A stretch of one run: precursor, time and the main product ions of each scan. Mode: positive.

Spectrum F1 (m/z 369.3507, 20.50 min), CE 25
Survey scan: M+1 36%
strong: m/z 95.086, 135.117, 147.117, 161.132, 369.349
weak: m/z 80.948, 81.070, 83.086, 90.977, 96.922, 97.101, 107.967, 109.101, 111.117, 121.101, 123.117, 133.101, 149.132, 163.147, 175.147, 189.163, 203.178, 215.178, 243.210, 259.242, 273.257, 287.272, 327.077

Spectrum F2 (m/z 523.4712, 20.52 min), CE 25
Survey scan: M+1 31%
strong: m/z 81.070, 83.086, 85.101, 95.086, 109.101, 523.465
weak: m/z 80.948, 90.977, 97.101, 111.116, 123.116, 137.132, 183.173, 193.791, 211.204, 239.235, 505.506

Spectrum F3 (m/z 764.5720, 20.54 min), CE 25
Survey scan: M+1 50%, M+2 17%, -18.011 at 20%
strong: m/z 102.128
weak: m/z 124.928, 184.073, 242.017, 310.955, 465.390, 467.413, 491.413, 493.430, 519.446, 547.474, 575.506

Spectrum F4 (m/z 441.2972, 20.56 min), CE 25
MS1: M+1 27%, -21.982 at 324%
strong: m/z 441.294
weak: m/z 80.948, 81.070, 82.945, 83.085, 90.976, 95.085, 101.060, 107.966, 109.100, 111.043, 111.081, 119.085, 129.054, 158.963, 171.005, 175.096, 220.932, 239.233, 288.921, 313.271, 313.893, 315.153, 315.189, 357.141

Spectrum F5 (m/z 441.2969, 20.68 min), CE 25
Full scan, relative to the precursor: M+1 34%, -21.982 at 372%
strong: m/z 441.294
weak: m/z 80.948, 81.070, 83.085, 85.101, 90.976, 95.085, 97.101, 101.059, 102.128, 107.966, 109.101, 111.044, 111.080, 119.085, 129.054, 220.933, 288.918, 313.270, 315.153, 315.189, 357.146

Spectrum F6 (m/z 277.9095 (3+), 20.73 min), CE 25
strong: m/z 90.977
weak: m/z 80.948, 107.086, 107.967, 215.564, 218.197, 242.197, 243.086, 243.122, 260.130, 260.165, 260.206, 261.099

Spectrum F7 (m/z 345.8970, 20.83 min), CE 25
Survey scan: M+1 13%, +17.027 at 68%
strong: m/z 90.977, 277.909
weak: m/z 80.948, 82.945, 86.070, 107.967, 112.100, 135.003, 158.964, 302.020

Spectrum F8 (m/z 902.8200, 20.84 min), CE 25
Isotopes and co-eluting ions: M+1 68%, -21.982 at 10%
strong: m/z 603.533
weak: m/z 81.070, 83.086, 95.086, 97.102, 107.086, 109.101, 111.117, 121.101, 123.117, 135.117, 137.133, 149.132, 163.148, 214.040, 247.242, 265.252, 339.289, 575.510, 577.517, 601.517, 605.548, 631.565, 902.807

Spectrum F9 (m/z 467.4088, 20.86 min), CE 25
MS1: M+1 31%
strong: m/z 81.070, 83.086, 85.101, 95.086, 97.101, 109.101, 155.142, 183.174, 467.413
weak: m/z 80.948, 82.945, 89.060, 90.977, 96.922, 111.117, 123.117, 124.097, 127.075, 127.112, 137.132, 165.163, 173.116, 211.206, 216.919, 239.236, 333.361, 426.797

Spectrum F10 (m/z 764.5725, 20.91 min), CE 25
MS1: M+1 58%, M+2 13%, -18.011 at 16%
strong: m/z 102.128
weak: m/z 81.070, 104.854, 184.073, 220.199, 465.389, 465.826, 467.410, 519.439, 575.500

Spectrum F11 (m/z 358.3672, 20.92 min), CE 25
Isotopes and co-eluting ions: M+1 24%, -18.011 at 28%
strong: m/z 358.367
weak: m/z 80.948, 82.945, 90.976, 96.922, 185.010, 254.751, 280.310, 340.358

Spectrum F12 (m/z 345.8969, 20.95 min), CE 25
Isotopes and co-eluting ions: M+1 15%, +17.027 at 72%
strong: m/z 90.977, 277.910
weak: m/z 80.948, 82.945, 107.967, 112.100, 135.003, 158.964, 214.160, 214.182, 295.071, 301.851, 302.020, 302.675

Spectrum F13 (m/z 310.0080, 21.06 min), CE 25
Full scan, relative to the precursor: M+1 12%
strong: m/z 90.977, 174.013, 265.252
weak: m/z 80.948, 81.070, 95.086, 96.922, 97.101, 107.967, 109.101, 133.983, 193.159, 195.995, 217.977, 242.001, 250.178, 275.200, 287.026, 292.197, 292.230, 292.264, 293.210, 310.008

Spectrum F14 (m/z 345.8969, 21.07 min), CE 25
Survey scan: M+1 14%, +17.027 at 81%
strong: m/z 90.977, 277.909
weak: m/z 80.948, 82.945, 107.967, 135.003, 158.963, 214.789, 302.020, 303.893

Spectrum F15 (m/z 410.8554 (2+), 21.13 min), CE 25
strong: m/z 80.948, 90.977, 95.086, 158.963, 206.893, 216.922, 226.951
weak: m/z 81.070, 83.086, 85.102, 99.044, 99.081, 107.967, 109.101, 112.251, 123.117, 127.112, 137.132, 148.935, 155.142, 183.174, 198.957, 217.045, 343.132, 359.732, 374.953, 496.123, 681.128

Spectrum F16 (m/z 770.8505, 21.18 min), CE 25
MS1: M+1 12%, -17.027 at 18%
strong: m/z 158.964, 226.951, 362.925, 430.913
weak: m/z 86.097, 90.977, 184.073, 216.922, 218.919, 242.925, 294.938, 304.895, 362.874

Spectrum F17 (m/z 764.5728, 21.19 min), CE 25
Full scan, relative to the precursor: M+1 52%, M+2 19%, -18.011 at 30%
strong: m/z 102.128, 226.951, 288.922
weak: m/z 90.977, 123.117, 140.143, 158.963, 184.073, 205.042, 216.923, 220.933, 242.926, 356.909, 424.895, 467.404, 491.406, 519.438, 684.787

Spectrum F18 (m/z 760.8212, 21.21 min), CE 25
strong: m/z 184.073, 216.922, 226.951, 352.897
weak: m/z 86.097, 90.977, 125.000, 158.964, 185.076, 198.956, 284.910, 294.939, 334.932, 362.925, 420.884, 430.914

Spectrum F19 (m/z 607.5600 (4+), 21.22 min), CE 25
strong: m/z 140.143, 495.264, 551.327, 607.562, 762.698, 763.032, 763.365, 763.699, 1073.975, 1074.476, 1074.975, 1075.472
weak: m/z 83.086, 84.081, 89.060, 133.086, 141.146, 214.221, 216.922, 226.950, 439.203, 496.269, 552.331, 764.032, 1004.409, 1004.903, 1005.409, 1075.969

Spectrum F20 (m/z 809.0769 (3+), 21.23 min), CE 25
strong: m/z 140.143, 809.074, 1143.550, 1144.044, 1144.537, 1145.019
weak: m/z 83.086, 86.097, 90.977, 141.146, 146.982, 158.963, 184.073, 213.912, 226.951, 264.926, 362.927, 537.020, 626.508, 750.514, 762.696, 763.037, 1004.909, 1073.978, 1074.471, 1074.981, 1137.014, 1551.728

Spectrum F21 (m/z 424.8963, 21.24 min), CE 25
strong: m/z 90.977, 220.934, 288.921
weak: m/z 81.070, 85.101, 88.112, 89.060, 95.086, 97.102, 113.060, 123.117, 158.964, 188.926, 214.779, 214.800, 226.951, 239.149, 357.146

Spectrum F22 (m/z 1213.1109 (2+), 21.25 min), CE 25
strong: m/z 140.143, 226.951, 1144.053, 1213.123
weak: m/z 75.877, 90.977, 96.514, 100.387, 106.951, 141.146, 151.936, 158.964, 174.938, 176.617, 216.366, 216.923, 242.925, 250.126, 284.191, 362.927, 394.786, 420.884, 430.918, 1018.120, 1143.557, 1144.552, 1505.681, 2252.124

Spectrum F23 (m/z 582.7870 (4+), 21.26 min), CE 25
strong: m/z 140.143, 226.951, 242.925, 310.913, 378.899, 730.336, 730.668, 731.002, 1025.432, 1025.931, 1026.432
weak: m/z 89.060, 90.977, 106.951, 133.086, 141.146, 158.963, 174.938, 243.942, 294.940, 311.929, 362.925, 446.888, 582.785, 731.334, 955.859, 956.356, 1026.930

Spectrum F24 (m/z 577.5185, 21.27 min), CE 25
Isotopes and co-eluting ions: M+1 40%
strong: m/z 81.070, 83.086, 95.086, 109.101, 577.516
weak: m/z 85.101, 89.060, 90.977, 93.070, 97.101, 99.081, 107.086, 111.117, 121.101, 123.117, 125.132, 133.085, 135.117, 137.132, 149.132, 151.148, 163.148, 165.163, 220.934, 239.237, 247.242, 265.252, 288.921

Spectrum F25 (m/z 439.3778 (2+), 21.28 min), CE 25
strong: m/z 81.070, 95.086, 109.101, 183.174, 439.381
weak: m/z 83.086, 85.101, 88.112, 90.977, 97.101, 98.919, 102.128, 123.117, 127.076, 127.112, 155.143, 158.964, 192.939, 211.205, 218.919, 226.952, 235.909, 260.926, 303.896, 327.079, 371.161, 371.978, 383.141

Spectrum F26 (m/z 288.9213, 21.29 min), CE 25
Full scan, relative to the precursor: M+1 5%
strong: m/z 90.977, 220.934
weak: m/z 288.922

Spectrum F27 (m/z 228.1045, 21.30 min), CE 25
strong: m/z 90.977, 91.980, 228.104
weak: m/z 81.070, 83.086, 84.960, 92.981, 95.085, 106.065, 109.101, 119.085, 123.080, 147.116, 158.964, 159.967, 160.968, 175.148, 185.050, 186.058, 186.111, 193.086, 193.122, 193.158, 210.114, 210.149, 211.096, 211.133, 211.167

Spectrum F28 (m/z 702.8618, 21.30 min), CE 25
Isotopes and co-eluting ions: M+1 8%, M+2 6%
strong: m/z 158.964, 226.951, 362.925
weak: m/z 89.060, 90.977, 133.085, 184.073, 294.939, 304.895, 430.912

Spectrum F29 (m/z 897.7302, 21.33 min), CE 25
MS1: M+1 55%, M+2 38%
strong: m/z 90.977, 158.964, 213.815, 213.836, 216.923, 226.951, 242.926, 285.988, 352.898, 362.926, 420.888, 897.738
weak: m/z 106.044, 135.067, 174.937, 217.179, 224.261, 227.955, 253.297, 333.661, 335.936, 743.837

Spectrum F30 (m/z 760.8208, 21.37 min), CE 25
strong: m/z 184.073
weak: m/z 86.097, 125.000, 185.076, 216.922, 226.951, 352.897

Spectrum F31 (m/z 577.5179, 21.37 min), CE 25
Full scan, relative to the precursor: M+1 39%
strong: m/z 81.070, 83.086, 95.086, 109.101, 577.516
weak: m/z 85.065, 85.102, 89.060, 90.977, 93.070, 97.101, 107.085, 111.117, 121.101, 123.117, 125.132, 133.085, 135.117, 137.132, 149.132, 151.148, 163.147, 165.163, 220.934, 239.236, 247.240, 265.252, 288.921

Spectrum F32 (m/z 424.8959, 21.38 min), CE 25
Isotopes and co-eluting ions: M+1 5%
strong: m/z 90.977, 220.934, 288.921
weak: m/z 85.102, 95.086, 106.951, 158.964, 226.951, 357.146

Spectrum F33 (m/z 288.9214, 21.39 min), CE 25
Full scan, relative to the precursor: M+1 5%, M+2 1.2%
strong: m/z 90.977, 220.934
weak: m/z 288.921

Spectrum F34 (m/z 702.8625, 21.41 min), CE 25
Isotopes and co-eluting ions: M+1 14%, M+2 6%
strong: m/z 158.964, 226.951, 362.925
weak: m/z 89.060, 90.977, 133.086, 177.111, 184.074, 288.922, 294.871, 294.937, 304.897, 339.288, 362.867, 430.850, 430.913, 498.838

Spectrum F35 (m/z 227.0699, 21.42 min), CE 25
strong: m/z 90.977, 158.964
weak: m/z 84.960, 125.986, 143.996

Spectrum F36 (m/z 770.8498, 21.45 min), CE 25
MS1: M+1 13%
strong: m/z 158.964, 184.073, 226.951, 362.925, 430.914
weak: m/z 89.060, 90.977, 170.053, 288.921, 294.870, 294.940, 304.900, 362.865, 430.850, 454.047, 498.835, 508.484

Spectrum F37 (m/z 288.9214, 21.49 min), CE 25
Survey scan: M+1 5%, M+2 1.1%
strong: m/z 90.977, 220.934
weak: m/z 288.921

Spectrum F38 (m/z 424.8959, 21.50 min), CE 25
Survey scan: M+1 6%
strong: m/z 90.977, 220.934, 288.921
weak: m/z 95.086, 106.951, 158.963, 213.923, 226.951, 261.960, 356.847, 357.146

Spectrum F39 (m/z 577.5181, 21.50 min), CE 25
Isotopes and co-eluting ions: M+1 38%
strong: m/z 81.070, 83.086, 95.086, 97.101, 109.101, 577.515
weak: m/z 85.065, 85.101, 89.060, 90.977, 93.070, 107.085, 111.117, 121.101, 123.117, 125.132, 133.085, 135.117, 137.132, 149.132, 151.147, 165.163, 220.934, 239.094, 239.237, 247.241, 265.251, 288.921

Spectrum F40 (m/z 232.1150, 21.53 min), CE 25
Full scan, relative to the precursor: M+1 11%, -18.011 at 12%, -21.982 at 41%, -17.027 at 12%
strong: m/z 164.920, 232.115
weak: m/z 95.085, 96.922, 106.951, 130.016, 137.059, 145.015, 146.176, 149.048, 155.070, 161.133, 164.028, 167.056, 173.080, 174.127, 179.142, 197.115, 215.091, 215.127, 216.762

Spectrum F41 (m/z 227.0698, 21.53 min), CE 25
strong: m/z 90.977, 158.964
weak: m/z 84.960, 102.970, 125.986, 143.997, 163.027

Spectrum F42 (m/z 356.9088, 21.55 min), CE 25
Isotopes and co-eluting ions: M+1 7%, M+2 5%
strong: m/z 90.977, 220.934, 288.921
weak: m/z 158.963

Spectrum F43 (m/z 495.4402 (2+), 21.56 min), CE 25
strong: m/z 95.086, 109.101, 183.174, 336.801, 383.140, 439.202, 495.440
weak: m/z 81.070, 83.086, 85.102, 90.977, 97.101, 99.117, 123.117, 137.133, 164.920, 211.205, 239.237, 288.920, 318.587, 318.793, 319.798, 327.077, 384.142, 395.852, 430.783, 436.891, 829.072

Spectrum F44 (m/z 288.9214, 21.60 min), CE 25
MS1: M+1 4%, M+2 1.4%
strong: m/z 90.977, 220.934
weak: m/z 288.921

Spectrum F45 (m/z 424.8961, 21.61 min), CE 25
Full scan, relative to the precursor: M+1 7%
strong: m/z 90.977, 220.934, 288.921
weak: m/z 85.065, 85.101, 95.086, 96.922, 106.951, 113.059, 158.963, 164.920, 226.951, 244.901, 294.877, 356.848, 374.858

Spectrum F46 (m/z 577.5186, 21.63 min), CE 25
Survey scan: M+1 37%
strong: m/z 81.070, 83.086, 95.086, 109.101, 577.515
weak: m/z 80.948, 85.101, 89.060, 90.977, 97.101, 107.086, 111.117, 121.101, 123.117, 125.133, 135.116, 137.132, 149.132, 151.148, 165.163, 217.144, 220.933, 239.094, 239.237, 247.242, 265.252, 288.921, 424.833

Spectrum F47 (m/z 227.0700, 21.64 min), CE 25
strong: m/z 84.960, 90.977, 158.964
weak: m/z 102.970, 125.096, 125.986, 143.997, 162.007, 163.028, 167.012, 186.043

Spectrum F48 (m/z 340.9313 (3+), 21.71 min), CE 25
strong: m/z 80.948, 90.977, 95.086, 97.101, 109.101, 164.921, 204.956, 232.909, 272.944, 299.061, 299.257
weak: m/z 81.070, 83.086, 85.101, 111.117, 123.080, 123.117, 137.132, 146.912, 151.675, 158.964, 178.902, 204.914, 245.225, 263.236, 266.893, 281.247, 285.278

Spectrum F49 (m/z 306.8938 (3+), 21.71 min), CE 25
strong: m/z 90.977, 158.964, 164.920, 238.907, 289.179
weak: m/z 82.350, 89.308, 95.085, 107.966, 108.948, 121.101, 125.996, 139.367, 180.894, 216.898, 219.175, 238.852, 260.889, 261.184, 266.893, 271.168, 275.200, 289.214, 289.250, 648.458

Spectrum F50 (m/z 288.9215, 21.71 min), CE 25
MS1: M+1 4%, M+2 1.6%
strong: m/z 90.977, 220.934
weak: m/z 288.921

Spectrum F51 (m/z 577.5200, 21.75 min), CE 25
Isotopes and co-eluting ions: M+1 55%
strong: m/z 81.070, 83.086, 95.086, 109.101, 577.515
weak: m/z 85.102, 89.060, 90.977, 93.070, 97.102, 107.085, 111.117, 121.101, 123.117, 135.117, 137.132, 149.132, 151.148, 165.163, 220.934, 239.236, 247.241, 265.252, 288.921, 355.068, 356.845, 424.837, 481.836

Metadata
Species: Homo sapiens
Acquired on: ABI Sciex 6600 TripleTOF
Sample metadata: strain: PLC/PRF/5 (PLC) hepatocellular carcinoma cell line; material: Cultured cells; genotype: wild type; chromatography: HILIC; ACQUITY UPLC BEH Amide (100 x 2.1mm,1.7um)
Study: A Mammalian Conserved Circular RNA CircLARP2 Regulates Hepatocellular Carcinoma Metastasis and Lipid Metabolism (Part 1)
